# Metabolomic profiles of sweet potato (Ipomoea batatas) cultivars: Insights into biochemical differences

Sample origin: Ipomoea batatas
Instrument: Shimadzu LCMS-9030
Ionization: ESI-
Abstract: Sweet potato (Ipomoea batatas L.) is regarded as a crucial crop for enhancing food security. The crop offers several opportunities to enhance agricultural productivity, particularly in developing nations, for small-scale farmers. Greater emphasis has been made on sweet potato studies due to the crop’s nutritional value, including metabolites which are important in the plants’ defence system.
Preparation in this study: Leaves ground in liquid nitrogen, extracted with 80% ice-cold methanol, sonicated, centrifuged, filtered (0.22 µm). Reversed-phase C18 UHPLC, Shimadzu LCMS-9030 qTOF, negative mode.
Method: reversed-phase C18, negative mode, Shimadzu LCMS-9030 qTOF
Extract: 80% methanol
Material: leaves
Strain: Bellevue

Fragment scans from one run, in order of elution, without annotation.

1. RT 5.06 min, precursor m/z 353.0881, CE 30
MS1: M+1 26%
strong (>30%): 191.0553

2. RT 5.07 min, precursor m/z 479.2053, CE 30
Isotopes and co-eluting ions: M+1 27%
strong (>30%): 152.9961

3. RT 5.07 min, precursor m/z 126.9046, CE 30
strong (>30%): 126.9030

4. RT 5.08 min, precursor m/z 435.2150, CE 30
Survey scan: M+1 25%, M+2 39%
strong (>30%): 113.5742

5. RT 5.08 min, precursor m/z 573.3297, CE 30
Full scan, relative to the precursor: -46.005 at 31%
strong (>30%): 375.0719

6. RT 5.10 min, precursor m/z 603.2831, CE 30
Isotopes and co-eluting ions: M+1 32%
strong (>30%): 161.0242 603.2820

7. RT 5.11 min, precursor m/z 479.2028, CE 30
strong (>30%): 152.9949

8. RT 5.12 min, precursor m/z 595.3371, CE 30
strong (>30%): 595.3311

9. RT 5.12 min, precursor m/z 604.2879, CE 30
strong (>30%): 161.0250 604.2873
medium (5-30%): 162.0261

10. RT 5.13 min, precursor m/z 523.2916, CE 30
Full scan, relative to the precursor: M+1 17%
strong (>30%): 161.0237 431.2435 449.2581 523.2933

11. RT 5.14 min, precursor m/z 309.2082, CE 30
strong (>30%): 151.0407

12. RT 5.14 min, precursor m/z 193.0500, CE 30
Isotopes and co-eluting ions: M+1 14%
strong (>30%): 133.0293

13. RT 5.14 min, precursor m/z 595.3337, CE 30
strong (>30%): 595.3359
medium (5-30%): 433.2788

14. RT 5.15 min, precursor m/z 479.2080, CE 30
strong (>30%): 152.9953

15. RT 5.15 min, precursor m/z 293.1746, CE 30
strong (>30%): 192.1169 220.1466 221.1529

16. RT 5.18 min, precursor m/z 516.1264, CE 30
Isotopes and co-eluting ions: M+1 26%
strong (>30%): 173.0455 179.0355 191.0561 192.0608 354.0936

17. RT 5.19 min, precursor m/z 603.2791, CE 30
strong (>30%): 161.0231 603.2839

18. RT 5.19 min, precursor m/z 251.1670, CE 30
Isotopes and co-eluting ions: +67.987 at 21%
strong (>30%): 137.0966

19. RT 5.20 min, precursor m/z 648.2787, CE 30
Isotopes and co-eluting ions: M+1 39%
strong (>30%): 161.0237 162.0277 604.2856

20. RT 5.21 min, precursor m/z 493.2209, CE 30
strong (>30%): 293.1762 325.1993
medium (5-30%): 249.1865

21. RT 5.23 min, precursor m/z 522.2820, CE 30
strong (>30%): 161.0239 429.2284 430.2285 448.2416

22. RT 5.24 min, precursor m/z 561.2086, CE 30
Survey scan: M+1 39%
strong (>30%): 161.0248 293.1735 325.2034

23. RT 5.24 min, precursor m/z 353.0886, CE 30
strong (>30%): 191.0549

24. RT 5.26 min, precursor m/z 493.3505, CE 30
strong (>30%): 293.1761 325.2028
medium (5-30%): 249.1860 275.1651 281.2123 307.1920
weak (<5%): 167.0115 167.1437 185.0214 193.1602 207.1743 231.1755 293.2539 293.2781 293.2922 293.7000 325.3087

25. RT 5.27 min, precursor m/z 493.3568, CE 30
strong (>30%): 249.1858 293.1761 325.2025
medium (5-30%): 275.1659 281.2123 307.1921
weak (<5%): 167.0117 167.1438 185.0223 193.1599 207.1760 231.1745 293.2657 293.2885

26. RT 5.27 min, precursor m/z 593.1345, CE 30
strong (>30%): 121.0287 209.0443

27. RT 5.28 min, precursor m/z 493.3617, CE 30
strong (>30%): 249.1861 293.1760 325.2023
medium (5-30%): 275.1658 281.2115
weak (<5%): 167.0120 167.1442 185.0225 193.1607 207.1760 293.2517 293.2774 293.2916 307.1918 325.2966 325.3138

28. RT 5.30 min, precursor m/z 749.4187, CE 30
strong (>30%): 130.9432

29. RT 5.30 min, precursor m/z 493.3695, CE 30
strong (>30%): 293.1759 325.2023
medium (5-30%): 249.1861 275.1662 281.2121 307.1926
weak (<5%): 167.0105 167.1437 185.0221 207.1747 231.1765 293.2528 293.2738 293.2906 293.3028

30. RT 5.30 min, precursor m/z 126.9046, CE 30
strong (>30%): 123.4908

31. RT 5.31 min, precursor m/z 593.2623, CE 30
strong (>30%): 593.2661
medium (5-30%): 121.0293 164.9836 209.0442

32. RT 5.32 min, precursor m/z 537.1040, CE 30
strong (>30%): 375.0705

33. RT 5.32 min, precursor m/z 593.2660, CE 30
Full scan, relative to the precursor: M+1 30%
strong (>30%): 593.2656

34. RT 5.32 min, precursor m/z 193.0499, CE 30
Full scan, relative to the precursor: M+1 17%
strong (>30%): 133.0291

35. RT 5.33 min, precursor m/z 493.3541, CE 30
strong (>30%): 293.1756 325.2025
medium (5-30%): 249.1868 275.1660 281.2126
weak (<5%): 110.9849 167.0116 167.1430 185.0229 193.1600 207.1764 293.2877 307.1926 325.3014

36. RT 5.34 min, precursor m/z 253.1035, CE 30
strong (>30%): 252.7975

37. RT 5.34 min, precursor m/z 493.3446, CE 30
strong (>30%): 293.1760 325.2027
medium (5-30%): 249.1859 275.1648 281.2112 307.1915
weak (<5%): 167.0108 167.1436 185.0217 207.1767 293.2734 293.2900 293.3011

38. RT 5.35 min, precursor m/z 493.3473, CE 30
strong (>30%): 249.1864 293.1762 325.2025
medium (5-30%): 275.1656 281.2121 307.1923
weak (<5%): 110.9846 167.0121 167.1426 185.0222 193.1603 207.1755 293.2770 293.2970 293.7815

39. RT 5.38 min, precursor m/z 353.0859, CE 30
strong (>30%): 191.0565
medium (5-30%): 135.0464

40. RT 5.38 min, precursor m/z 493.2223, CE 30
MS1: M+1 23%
strong (>30%): 249.1863 293.1761 325.2030
medium (5-30%): 167.0109 275.1652 281.2118 307.1916
weak (<5%): 110.9850 167.1438 185.0227 193.1581 207.1736 293.2804 293.6940 300.3348 325.3016

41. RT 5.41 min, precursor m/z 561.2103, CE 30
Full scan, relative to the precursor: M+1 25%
strong (>30%): 293.1765 325.2021 493.2220
medium (5-30%): 161.0235 249.1834

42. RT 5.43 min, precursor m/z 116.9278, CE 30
strong (>30%): 100.9249

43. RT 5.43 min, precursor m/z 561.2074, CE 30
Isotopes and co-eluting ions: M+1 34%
strong (>30%): 293.1736 325.2017
medium (5-30%): 326.0208 493.2242

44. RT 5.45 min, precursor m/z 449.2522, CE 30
strong (>30%): 161.0244

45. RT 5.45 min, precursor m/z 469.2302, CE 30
strong (>30%): 109.4224

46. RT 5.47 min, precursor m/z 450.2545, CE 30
strong (>30%): 161.0246 162.0285
medium (5-30%): 357.1577 432.2469 450.2482

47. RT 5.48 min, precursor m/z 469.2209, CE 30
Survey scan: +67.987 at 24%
strong (>30%): 161.0232 469.2270

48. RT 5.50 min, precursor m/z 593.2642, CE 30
strong (>30%): 593.2656
medium (5-30%): 225.0082

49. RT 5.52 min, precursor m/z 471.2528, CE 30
strong (>30%): 471.2397

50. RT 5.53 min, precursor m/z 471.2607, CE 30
strong (>30%): 161.0222

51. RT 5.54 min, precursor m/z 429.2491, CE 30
strong (>30%): 132.5076

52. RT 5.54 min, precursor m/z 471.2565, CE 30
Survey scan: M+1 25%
strong (>30%): 311.8648

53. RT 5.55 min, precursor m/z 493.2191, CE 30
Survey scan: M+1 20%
strong (>30%): 293.1758 325.2017
medium (5-30%): 275.1677 307.1932

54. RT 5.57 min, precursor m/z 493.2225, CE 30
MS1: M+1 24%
strong (>30%): 249.1861 293.1735 325.2018

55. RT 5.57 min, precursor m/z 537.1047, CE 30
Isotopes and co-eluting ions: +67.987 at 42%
strong (>30%): 375.0690

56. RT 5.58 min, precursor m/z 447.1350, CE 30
strong (>30%): 161.0242 447.1371
medium (5-30%): 149.0013 279.2372 285.2072

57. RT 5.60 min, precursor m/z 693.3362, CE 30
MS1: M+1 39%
strong (>30%): 397.1356

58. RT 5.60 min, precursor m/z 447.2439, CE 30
strong (>30%): 161.0240

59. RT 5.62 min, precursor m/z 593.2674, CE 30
strong (>30%): 593.2621

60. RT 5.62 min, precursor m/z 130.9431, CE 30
strong (>30%): 100.9324 105.4894
